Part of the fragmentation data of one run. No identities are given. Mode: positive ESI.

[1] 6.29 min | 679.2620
367.1705 2
367.1368 5
366.1431 29
365.1355 100
338.1087 10
337.1051 54

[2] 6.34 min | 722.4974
686.4682 13
685.4347 29
665.4630 15
664.4554 79
663.4557 100
609.3956 12
608.4084 10
607.3873 50
607.3342 8
551.3312 36
495.2650 27
439.1998 15
421.8658 6
261.1801 6

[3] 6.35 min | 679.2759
677.3782 2
664.4548 3
663.4559 5
366.1385 26
365.1359 100
339.1102 3
338.1073 10
337.1048 44

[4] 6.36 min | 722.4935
686.4413 11
685.4394 23
665.4628 9
664.4545 54
663.4548 100
609.3960 5
608.3942 22
607.3890 54
552.3315 12
551.3275 37
496.2722 7
495.2628 20
439.2010 7
383.1479 7

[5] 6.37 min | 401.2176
399.3096 100
379.9972 12
377.9952 16
376.9820 12
358.7966 11
355.1749 15
354.8780 15
353.6850 16
353.1834 11
352.6753 23
278.0754 14
174.9731 11
163.0669 16
117.9537 14

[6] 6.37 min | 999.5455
687.4305 3
686.4377 6
685.4373 16
339.1034 3
338.1094 16
337.1058 100

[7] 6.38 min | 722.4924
686.4409 5
685.4354 20
665.4587 9
664.4554 47
663.4542 100
608.3927 9
607.3922 18
552.3317 5
551.3303 17
496.2724 3
495.2676 15
440.2104 3
439.2033 5

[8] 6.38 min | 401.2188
399.3081 60
399.2475 15
389.7082 42
378.9989 14
378.0077 19
376.9962 13
354.1793 12
353.6805 31
353.1873 33
352.6794 100
296.9653 12
263.0645 13
164.0748 12
115.9574 12

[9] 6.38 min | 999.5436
686.4339 4
685.4352 12
339.1120 5
338.1099 14
337.1047 100

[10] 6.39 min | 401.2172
399.3043 66
390.7117 13
387.0030 12
378.9910 24
378.0050 39
377.0013 16
368.0013 18
361.1953 14
357.9968 15
354.1823 31
353.6746 32
353.1797 18
352.6774 100
163.0725 33

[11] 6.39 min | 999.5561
686.4342 7
685.4370 16
338.1079 17
337.1060 100

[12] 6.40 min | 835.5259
800.7601 8
707.9519 8
551.3289 10
438.7884 10
438.3067 8
337.1053 11
302.2250 8
291.2182 11
214.1375 9
207.1158 12
175.1279 13
174.0836 17
173.0765 100
108.0812 16

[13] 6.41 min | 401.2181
399.3118 100
378.0047 20
367.9983 28
367.0085 12
353.6813 18
353.1810 31
352.6750 85
347.7346 12
344.6638 11
328.0089 11
289.1625 13
278.0800 13
248.0782 13
163.0677 24

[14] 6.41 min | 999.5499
999.5590 2
687.4479 4
686.4404 10
685.4355 13
339.1114 6
338.1089 16
338.0502 2
337.1046 100

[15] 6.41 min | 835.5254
685.4399 7
467.8132 11
445.3223 7
338.1062 7
337.1267 9
306.2014 6
291.1989 7
181.0750 7
177.1151 7
175.1304 14
173.0773 100
168.0833 7
137.1031 7
117.0873 13

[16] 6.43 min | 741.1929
505.1051 20
504.1077 26
503.1033 50
431.0913 14
430.0868 24
429.0850 24
415.0352 17
359.0247 34
356.0700 14
355.0647 12
301.0599 19
300.0625 27
299.0610 100
225.0450 15

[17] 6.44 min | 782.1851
782.1870 100
663.4513 16
495.2562 18
373.1059 17
371.1049 17
359.0232 13
357.0719 28
356.0723 21
355.0716 18
341.0229 14
338.1150 16
337.1081 16
297.0835 13
281.0132 13

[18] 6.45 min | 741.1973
504.1061 49
503.1058 100
429.0897 80
415.0344 49
360.0291 21
359.0252 52
355.0682 38
301.0591 25
300.0601 42
299.0616 93
283.0560 19
281.0499 24
239.0941 45
167.0564 25

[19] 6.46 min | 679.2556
664.4465 3
663.4532 6
607.3913 2
551.3254 3
367.1402 3
366.1382 19
365.1363 100
338.1075 9
337.1051 54

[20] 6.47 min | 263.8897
262.1354 100
261.1296 15
253.9197 4
247.1568 6
246.1440 4
245.1185 5
235.8913 5
225.9967 5
222.8651 5
212.8755 6
186.9869 4
171.9742 4
130.9975 4
127.0646 8

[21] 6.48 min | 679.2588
664.4559 4
663.4536 5
367.1419 4
366.1413 26
365.1367 100
339.1145 2
338.1045 11
337.1051 45

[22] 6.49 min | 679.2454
663.4518 3
367.1450 4
366.1373 26
365.1371 100
339.1036 2
338.1119 9
337.1060 42

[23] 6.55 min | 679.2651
663.4561 4
367.1400 5
366.1384 22
365.1359 100
338.1070 9
337.1039 41

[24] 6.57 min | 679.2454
367.1463 2
366.1387 30
365.1355 100
338.1102 13
337.1056 33

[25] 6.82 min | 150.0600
150.0616 54
133.9194 39
89.0561 100

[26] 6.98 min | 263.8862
262.1324 100
261.1328 12
255.9006 4
254.9001 5
241.8741 7
240.8754 6
238.8761 5
236.8840 6
230.8544 5
219.8748 5
201.9747 7
159.8504 8
149.1313 6
149.0978 6

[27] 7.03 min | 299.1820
299.1832 100
297.1213 9
283.1678 11
280.2400 7
275.0858 6
258.9179 7
253.1748 22
241.8629 7
231.8805 8
192.0161 7
149.1243 6
137.1341 10
133.0834 8
123.0773 9

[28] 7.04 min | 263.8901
262.1336 100
240.8705 6
236.8823 4
233.8934 3
222.9810 3
217.8848 5
212.8771 7
209.0771 3
205.1420 4
202.0823 5
194.8599 3
191.0518 4
176.0186 4
164.9928 4

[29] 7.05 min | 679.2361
367.1443 3
366.1380 33
365.1357 100
339.1115 3
338.1099 11
337.1046 49

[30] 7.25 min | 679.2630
367.1462 4
366.1380 21
365.1362 100
338.1101 10
337.1053 49

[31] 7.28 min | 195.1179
195.1203 100
188.9549 7
179.1425 6
176.0821 9
172.9450 11
170.9463 6
152.9382 10
151.0951 21
151.0363 14
136.0802 6
135.9127 6
133.0826 60
123.0522 8
89.0551 68

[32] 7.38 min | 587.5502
587.5539 100
586.0425 14
567.3936 8
558.0161 13
538.3259 12
532.1049 7
354.9574 7
333.2079 11
320.9576 8
308.1538 8
239.1173 7
200.9969 8
150.0981 7
124.0770 15

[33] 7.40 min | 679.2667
677.4469 3
366.1388 27
365.1363 100
339.0943 3
338.1054 9
337.1012 45
290.8441 2
99.0757 3

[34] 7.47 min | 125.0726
119.9616 15
116.9684 57
115.9605 100
102.9474 9
101.9478 13
85.0359 9
84.0399 76
83.0573 14
75.9397 7
74.9285 9

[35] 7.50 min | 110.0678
110.0668 100
97.0027 8
93.0390 7
87.9997 6
78.9956 3

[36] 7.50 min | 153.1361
153.1353 100
151.1118 2
137.0967 2
113.0740 3
111.0512 4
94.0613 2
83.0556 3

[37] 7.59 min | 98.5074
96.0026 45
90.9437 13
88.9456 5
88.0022 15
86.9987 100
86.0006 8
77.9920 7

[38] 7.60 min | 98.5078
96.0046 100
95.0049 8
90.9398 6
88.0181 11
87.0979 6
86.9984 64
83.0791 8
82.9913 11
78.0747 10
77.9953 13

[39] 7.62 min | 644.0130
644.0123 100
595.0745 10
591.7294 9
590.1072 9
575.0995 9
574.4808 11
571.7136 10
545.7043 11
536.2155 9
469.1844 11
250.9413 10
201.9781 11
200.9960 11
149.0558 11

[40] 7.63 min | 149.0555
149.0563 100
145.9637 7
142.9820 5
128.0190 7
125.9547 5
125.0315 5
122.9620 6
121.0964 5
116.9567 4
113.9603 11
110.0077 5
109.9527 5
105.0286 13
88.9618 4

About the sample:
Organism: Homo sapiens
Mass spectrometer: maXis
Run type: standard
Dataset: DrugMetabolism
